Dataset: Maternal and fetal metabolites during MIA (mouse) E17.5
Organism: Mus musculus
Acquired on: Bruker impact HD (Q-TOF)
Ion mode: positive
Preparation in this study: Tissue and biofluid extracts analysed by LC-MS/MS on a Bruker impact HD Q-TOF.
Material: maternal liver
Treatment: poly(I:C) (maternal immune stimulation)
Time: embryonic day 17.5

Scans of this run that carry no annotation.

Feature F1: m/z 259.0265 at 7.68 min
94.991=8 113.063=16 131.000=16 148.971=11 149.013=43 167.019=20 169.036=10 179.000=9
184.991=84 186.971=8 223.052=100 235.087=9 245.096=8 259.025=47

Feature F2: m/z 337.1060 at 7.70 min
124.993=10 125.023=8 126.026=8 131.004=9 152.129=11 186.128=8 222.087=8 258.970=8
277.944=8 298.894=8 303.224=10 307.671=9 335.216=10 337.106=100

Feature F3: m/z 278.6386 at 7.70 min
104.105=79 127.038=45 128.945=47 131.089=64 149.010=51 160.057=51 210.921=53 223.065=55
226.971=57 231.122=45 236.954=49 240.098=100 259.217=77 277.100=45

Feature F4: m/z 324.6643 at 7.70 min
154.934=38 163.062=53 172.952=39 178.055=43 184.075=64 217.083=39 226.045=38 240.089=43
265.079=46 277.771=46 279.145=100 288.141=66 323.029=41 323.156=42

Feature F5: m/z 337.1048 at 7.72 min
83.088=79 125.024=44 149.085=70 155.035=48 162.990=44 169.037=68 215.212=44 217.010=44
225.174=51 237.103=52 263.002=52 285.231=51 297.121=63 335.221=100

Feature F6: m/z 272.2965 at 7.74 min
85.100=6 157.119=7 159.080=10 172.031=12 209.191=10 215.926=7 215.943=9 217.188=8
225.115=7 226.069=10 228.070=9 253.134=8 266.968=10 272.298=100

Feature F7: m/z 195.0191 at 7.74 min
93.055=60 110.972=26 135.043=62 136.923=48 143.975=43 149.006=48 154.964=43 161.994=52
167.023=64 170.980=100 185.029=93

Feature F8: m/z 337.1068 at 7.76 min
83.050=12 97.097=9 159.111=9 182.933=8 200.977=8 226.976=9 239.045=12 245.108=8
260.089=12 263.010=9 272.019=8 308.910=10 335.222=11 337.106=100

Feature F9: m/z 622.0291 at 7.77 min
93.070=2 135.122=2 246.919=2 361.275=50 362.220=2 362.277=10 363.279=5 415.976=5
455.989=2 476.000=4 478.000=3 540.006=8 603.288=2 622.029=100

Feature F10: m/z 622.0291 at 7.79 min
245.941=3 246.921=4 269.939=2 331.964=2 333.942=2 351.968=2 361.274=36 362.276=6
411.985=2 415.974=2 477.992=3 540.007=6 558.017=2 622.029=100

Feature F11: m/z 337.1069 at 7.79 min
136.059=6 148.065=5 169.017=5 234.077=7 239.023=6 245.002=6 245.151=5 245.997=7
265.099=5 278.181=6 289.128=6 301.213=6 335.227=25 337.105=100

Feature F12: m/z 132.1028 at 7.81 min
86.096=100 88.005=13 93.020=13 101.010=9 109.017=25 112.026=26 113.962=4 120.026=38
121.034=13 129.064=10 132.105=61

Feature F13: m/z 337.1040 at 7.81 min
95.085=10 121.039=7 151.007=16 156.897=8 167.071=8 179.107=12 184.952=9 223.011=9
231.204=10 303.164=8 305.225=8 305.248=8 335.221=29 337.107=100

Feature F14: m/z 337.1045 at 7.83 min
138.057=8 142.078=7 145.101=6 155.031=5 172.953=10 218.927=6 218.958=5 236.949=6
271.201=6 301.212=6 303.230=10 335.209=7 335.259=9 337.106=100

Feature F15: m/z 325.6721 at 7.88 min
104.105=21 124.999=16 172.951=18 184.074=49 218.108=12 228.978=12 240.098=69 254.988=11
261.121=11 280.151=100 282.761=13 292.158=12 319.199=22 322.904=12

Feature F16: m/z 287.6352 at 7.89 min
124.999=29 143.025=18 166.996=14 174.991=15 181.026=39 184.075=91 189.014=18 212.013=16
214.940=22 222.046=16 227.049=18 240.103=100 256.007=31 256.095=18

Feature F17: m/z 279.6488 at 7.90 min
86.098=11 95.088=14 104.105=16 125.000=24 154.943=8 158.037=8 180.961=19 181.026=12
184.076=35 186.944=6 192.976=8 205.036=9 240.101=100 241.112=7

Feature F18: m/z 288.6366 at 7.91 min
86.095=16 94.078=21 150.137=14 184.074=100 214.939=19 215.781=14 224.110=19 235.926=16
240.099=88 256.004=19 256.102=14 258.187=14 262.945=14 277.927=15

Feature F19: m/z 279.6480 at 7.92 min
81.068=22 95.085=28 104.109=21 109.997=47 112.989=19 135.081=28 135.120=18 136.931=47
137.133=21 149.024=22 181.026=18 184.076=100 221.035=21 251.940=31

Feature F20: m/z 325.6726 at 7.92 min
86.102=47 121.873=42 143.011=42 144.082=39 157.159=45 163.062=94 236.161=58 240.111=86
244.889=38 265.264=47 275.131=52 280.151=100 296.983=50 297.116=39

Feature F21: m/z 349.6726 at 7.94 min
112.993=12 136.064=10 141.165=11 168.971=16 184.073=22 198.966=16 202.038=13 215.763=13
240.100=69 275.102=11 295.145=12 301.983=14 304.152=100 313.154=13

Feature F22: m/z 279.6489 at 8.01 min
86.098=15 95.082=27 104.107=54 112.991=25 131.002=18 139.034=23 149.014=23 154.943=25
184.074=100 198.969=33 216.979=46 226.003=21 228.983=18 240.100=30

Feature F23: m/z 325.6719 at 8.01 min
104.105=33 145.084=11 161.090=12 167.027=17 184.075=44 189.113=11 216.979=11 228.980=13
240.100=43 251.193=11 280.150=87 282.149=12 289.158=100 313.810=16

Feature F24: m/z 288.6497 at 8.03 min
104.107=24 163.002=17 169.028=17 170.044=14 184.074=100 185.076=18 200.923=14 210.929=14
214.939=20 232.942=19 240.099=61 249.172=15 256.002=50 272.862=25

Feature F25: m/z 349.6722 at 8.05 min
86.084=6 104.107=12 162.949=10 166.940=6 167.020=6 184.075=40 198.965=9 223.061=7
240.092=10 264.997=7 267.090=9 296.056=7 304.154=100 313.154=14

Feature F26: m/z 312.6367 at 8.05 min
86.095=34 104.107=20 129.070=21 145.104=20 149.061=31 167.002=18 171.015=19 184.074=100
185.079=23 188.924=18 240.102=42 256.007=32 296.294=86 303.129=17

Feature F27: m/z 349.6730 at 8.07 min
90.052=22 105.069=20 109.101=27 158.040=27 184.067=23 212.085=22 219.051=21 240.094=30
257.035=22 257.945=25 292.022=30 294.886=19 304.149=100 313.154=46

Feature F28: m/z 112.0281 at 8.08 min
84.012=7 88.005=14 89.004=15 93.020=41 97.010=33 97.028=12 98.008=14 99.016=20
100.013=16 101.010=7 106.013=8 107.015=8 109.018=13 112.028=100

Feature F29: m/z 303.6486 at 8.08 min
118.921=71 145.105=69 152.982=71 167.046=69 175.153=100 184.073=83 190.974=85 205.986=65
212.967=77 218.123=69 236.109=75 240.024=67 244.111=71 280.984=100

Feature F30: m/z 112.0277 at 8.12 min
84.016=10 88.006=23 90.001=6 90.017=10 93.021=35 96.991=7 97.008=20 98.008=30
98.978=7 99.022=19 100.023=7 106.013=28 109.017=9 112.028=100

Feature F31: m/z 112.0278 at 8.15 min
84.016=6 88.005=10 89.003=12 90.947=10 93.021=47 97.011=24 98.007=21 99.020=29
100.008=7 102.028=7 106.016=18 107.011=13 109.020=15 112.029=100

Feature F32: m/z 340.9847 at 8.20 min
218.930=17 235.967=15 236.942=21 238.948=17 248.932=25 249.944=14 254.961=15 266.952=100
274.970=17 298.123=14 322.978=27 339.087=15 339.129=17 339.231=14

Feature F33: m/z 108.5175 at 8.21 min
87.005=100 96.010=51 96.028=25 97.011=61 105.032=26 106.018=24

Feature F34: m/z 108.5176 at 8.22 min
77.996=6 86.005=13 87.004=100 87.093=13 96.010=22 98.012=13 99.015=9

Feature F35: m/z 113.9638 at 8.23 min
74.938=45 90.947=48 99.003=64 99.026=48 100.942=39 101.016=80 108.011=57 108.960=55
113.966=100

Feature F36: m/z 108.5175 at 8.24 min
86.008=40 87.003=97 90.902=33 96.013=45 98.015=100 99.951=29 103.957=25

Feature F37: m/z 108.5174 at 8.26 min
87.003=100 96.010=50 97.012=14 98.004=15 105.030=30

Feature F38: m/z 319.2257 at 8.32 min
107.094=13 150.988=12 160.913=13 202.902=14 204.086=13 246.017=13 276.926=22 277.183=14
282.064=13 301.216=16 317.207=13 317.239=12 317.322=17 319.226=100

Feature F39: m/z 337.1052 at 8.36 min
151.005=8 161.032=7 195.132=9 200.902=7 227.972=8 257.067=9 263.021=9 272.957=7
283.907=13 303.192=11 307.955=7 308.864=7 325.061=11 337.109=100

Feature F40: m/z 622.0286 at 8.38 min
204.972=2 212.917=2 267.944=2 288.934=2 290.923=2 311.947=2 329.956=2 331.954=2
393.970=2 413.976=2 475.993=3 540.000=6 619.372=12 622.028=100

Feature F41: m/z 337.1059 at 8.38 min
167.025=6 175.977=8 218.928=8 229.993=6 235.245=6 258.949=6 267.946=9 284.960=6
290.895=12 317.173=13 320.953=7 335.165=7 335.220=8 337.109=100

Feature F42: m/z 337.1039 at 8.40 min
97.989=62 182.914=52 197.152=60 216.934=71 234.857=46 235.162=46 238.944=87 249.185=46
277.227=52 294.170=100 294.906=54 312.040=48 318.911=60 335.222=62

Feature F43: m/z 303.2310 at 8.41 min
81.069=18 91.055=20 117.071=22 175.088=14 175.147=15 185.109=16 219.137=20 232.193=19
251.076=24 257.196=21 268.223=17 286.230=24 301.207=15 303.232=100

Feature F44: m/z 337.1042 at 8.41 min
116.040=10 134.964=11 174.926=11 217.999=11 235.181=12 239.024=14 246.946=9 263.002=18
264.960=14 270.966=11 281.905=12 289.054=15 297.154=9 337.106=100

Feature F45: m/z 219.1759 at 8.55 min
130.990=8 131.005=12 149.013=24 153.929=7 180.901=7 182.953=10 184.990=6 189.139=14
191.136=9 195.018=19 196.904=14 202.005=12 203.148=9 219.178=100

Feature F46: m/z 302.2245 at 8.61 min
109.107=12 119.083=14 121.102=15 123.115=11 133.103=11 147.116=10 161.135=11 171.119=17
227.942=13 239.975=9 271.207=20 283.020=10 285.229=13 302.220=100

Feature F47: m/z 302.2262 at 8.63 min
81.070=21 114.066=17 147.099=12 147.114=13 151.111=12 156.094=14 185.028=13 202.138=14
237.072=14 257.033=16 271.168=13 271.211=21 300.275=14 302.224=100

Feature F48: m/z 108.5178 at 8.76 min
78.000=100 86.006=17 87.005=61 96.012=55 97.009=35 98.019=29 105.018=22 106.015=22

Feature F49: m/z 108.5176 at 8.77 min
86.006=11 87.004=100 87.121=19 88.016=17 95.016=35 96.008=47 97.012=15 98.011=29
99.014=14 105.017=17 105.033=34 106.037=20

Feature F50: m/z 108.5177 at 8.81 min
86.005=29 87.004=63 88.006=67 95.011=38 96.009=100 98.953=25 105.014=30 106.013=33
107.017=26

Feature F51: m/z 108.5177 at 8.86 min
87.003=22 89.506=5 96.009=54 97.514=32 98.018=11 98.512=100 98.617=8 106.516=6

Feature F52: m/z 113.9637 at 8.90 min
90.949=22 93.016=16 97.966=13 98.008=12 99.006=10 102.008=13 108.013=11 108.955=15
108.992=12 112.018=17 113.962=100

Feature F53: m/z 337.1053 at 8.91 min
159.109=9 166.063=13 167.023=10 251.207=10 252.830=10 252.863=12 254.865=13 254.949=12
257.898=13 264.925=13 279.156=13 320.985=10 335.381=10 337.106=100

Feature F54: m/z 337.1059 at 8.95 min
125.136=8 149.015=7 181.026=7 215.887=7 218.928=15 240.051=8 257.891=7 265.949=9
274.921=7 276.937=7 281.020=8 297.772=10 300.972=7 337.107=100

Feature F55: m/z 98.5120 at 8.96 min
78.000=16 87.005=100 88.005=14 89.957=12 96.008=63

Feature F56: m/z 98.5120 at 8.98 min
87.003=91 88.000=13 88.956=29 96.011=100 97.007=17

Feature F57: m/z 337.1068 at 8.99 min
99.118=13 131.028=10 203.017=10 233.938=10 236.872=10 258.121=9 266.947=11 300.098=10
303.945=11 313.987=9 319.300=13 320.965=12 322.983=12 337.105=100

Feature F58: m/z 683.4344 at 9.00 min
243.042=1 259.120=1 271.148=1 291.247=1 298.796=1 315.182=2 518.958=1 540.467=1
597.313=2 611.340=1 631.191=1 636.793=1 680.482=4 683.435=100

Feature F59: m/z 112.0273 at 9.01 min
84.017=9 88.005=26 90.002=8 93.002=8 93.019=11 97.009=56 98.008=61 100.014=11
100.875=7 106.016=86 107.010=21 109.019=23 110.019=9 112.028=100

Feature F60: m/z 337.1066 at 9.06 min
135.007=10 149.014=18 160.923=7 264.950=7 265.902=8 266.944=7 291.960=10 302.153=7
302.902=10 305.052=9 307.871=8 319.370=9 335.185=10 337.106=100

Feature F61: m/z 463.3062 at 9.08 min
121.101=3 134.998=3 216.104=3 247.875=3 252.026=3 304.103=3 316.665=3 330.843=3
337.169=4 338.174=4 407.041=3 422.407=3 461.307=4 463.306=100

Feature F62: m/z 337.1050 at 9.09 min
139.145=10 151.100=26 174.086=13 174.899=10 218.926=10 236.930=10 241.026=11 254.941=14
263.090=11 266.954=16 269.877=10 292.098=10 305.990=16 337.106=100

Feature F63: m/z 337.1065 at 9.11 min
99.079=12 174.988=14 177.093=11 215.015=10 229.084=10 243.890=17 263.994=11 266.940=11
290.043=10 298.937=10 319.302=12 322.982=11 335.332=11 337.106=100

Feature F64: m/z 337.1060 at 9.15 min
76.036=10 162.900=10 174.903=11 188.920=10 190.877=10 216.982=11 248.985=10 257.229=11
260.871=11 279.234=11 283.016=10 294.924=21 296.955=12 337.104=100

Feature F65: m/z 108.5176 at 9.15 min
87.004=48 95.012=18 96.009=100 98.010=8

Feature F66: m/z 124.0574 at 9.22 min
80.050=17 103.954=20 115.964=29 118.958=17 124.058=100

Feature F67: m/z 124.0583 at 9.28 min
83.022=30 108.046=23 113.960=24 114.021=39 124.057=100

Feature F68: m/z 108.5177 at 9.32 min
81.937=5 87.004=100 90.946=6 96.010=67 97.008=19 98.014=35

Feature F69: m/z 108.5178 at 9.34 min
87.005=100 88.004=40 96.009=89 97.012=19 98.014=51 107.015=15

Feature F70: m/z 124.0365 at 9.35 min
80.058=100 113.954=78 116.976=50

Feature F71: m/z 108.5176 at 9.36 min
86.983=21 87.005=100 92.001=34 94.015=43 95.975=39 97.014=43 98.011=62 105.034=47

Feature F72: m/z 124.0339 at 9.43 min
90.947=36 92.901=33 93.021=45 96.043=36 103.959=33 105.013=25 112.017=69 113.961=33
115.946=65 115.962=100 117.939=64

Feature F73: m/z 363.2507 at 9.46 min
83.085=9 99.115=8 120.957=11 136.061=9 167.032=14 179.065=10 217.066=8 222.081=8
223.113=12 239.088=24 279.898=8 295.155=13 356.051=8 363.252=100

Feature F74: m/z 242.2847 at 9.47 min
85.096=12 96.016=9 97.019=7 126.971=7 197.024=8 203.069=7 208.888=7 219.089=10
221.121=9 221.960=9 223.911=8 230.134=11 231.943=9 242.282=100

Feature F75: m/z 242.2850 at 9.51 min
85.100=100 95.087=55 112.027=43 134.006=57 138.968=45 149.009=61 159.971=50 168.984=39
174.859=43 178.883=77 195.990=52 218.873=55 223.989=48 228.893=45

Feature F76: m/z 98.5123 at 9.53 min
87.004=54 96.008=100 97.010=83

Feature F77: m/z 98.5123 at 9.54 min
87.003=56 88.006=64 95.990=34 96.009=100 97.009=77

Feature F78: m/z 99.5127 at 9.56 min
87.003=90 88.000=26 92.946=18 96.009=50 96.966=20 97.010=100 97.029=21 98.006=43

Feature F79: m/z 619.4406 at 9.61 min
153.165=7 229.922=8 243.937=8 245.935=11 247.929=9 331.952=8 332.934=9 351.959=11
393.962=11 477.992=10 539.997=21 558.012=8 559.025=8 619.435=100

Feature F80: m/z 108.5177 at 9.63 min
77.997=71 87.006=100 96.009=32 97.952=32 98.012=53 99.948=34

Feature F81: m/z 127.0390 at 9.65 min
84.959=11 90.948=2 103.956=5 115.031=6 116.974=10 117.128=4 117.957=2 120.960=4
125.070=3 127.039=100

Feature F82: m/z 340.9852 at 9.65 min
153.150=15 174.921=14 193.911=13 218.927=20 248.938=17 249.832=14 256.944=20 260.864=20
266.944=100 267.944=17 274.952=50 284.962=17 322.978=28 339.241=14

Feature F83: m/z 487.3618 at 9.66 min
93.066=3 135.003=5 139.144=3 163.062=3 172.984=3 203.119=3 218.074=4 304.995=3
351.685=3 359.158=6 362.831=3 471.037=3 485.138=3 487.364=100

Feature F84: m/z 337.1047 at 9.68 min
116.077=15 117.956=17 131.050=11 139.989=19 149.011=15 162.911=16 172.956=16 230.930=13
252.864=17 255.091=12 258.904=13 284.113=16 294.920=26 337.104=100

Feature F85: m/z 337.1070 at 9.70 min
123.042=8 147.120=11 153.004=9 191.033=9 198.104=10 218.927=17 230.977=7 258.877=8
274.954=10 284.956=8 290.848=10 323.250=7 331.920=8 337.106=100

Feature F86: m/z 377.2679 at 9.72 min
81.069=11 123.119=10 161.010=11 195.126=20 225.043=12 252.871=11 283.166=11 336.217=13
337.152=12 339.890=12 341.183=18 355.107=12 375.248=14 377.263=100

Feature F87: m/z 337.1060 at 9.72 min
81.065=9 110.034=12 164.986=10 174.991=11 227.040=23 240.977=9 243.048=18 248.939=15
253.063=9 282.724=9 335.154=29 335.217=10 335.294=13 337.104=100

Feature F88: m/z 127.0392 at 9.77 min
85.944=7 115.030=6 116.013=7 116.973=15 117.958=3 118.966=9 127.040=100

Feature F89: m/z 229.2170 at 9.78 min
83.086=11 90.970=14 115.963=10 123.109=6 141.980=7 145.954=10 181.964=9 186.946=7
186.983=8 200.976=9 229.220=100

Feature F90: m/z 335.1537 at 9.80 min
142.979=12 143.000=17 157.008=11 167.012=12 185.006=15 187.004=20 192.993=16 199.026=15
205.025=12 206.983=12 237.048=14 239.063=26 282.883=13 335.152=100

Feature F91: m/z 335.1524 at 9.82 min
150.981=30 181.021=27 189.008=47 201.172=25 207.068=27 217.033=32 239.032=30 239.063=51
270.147=23 297.025=25 333.160=29 333.215=37 333.272=24 335.154=100
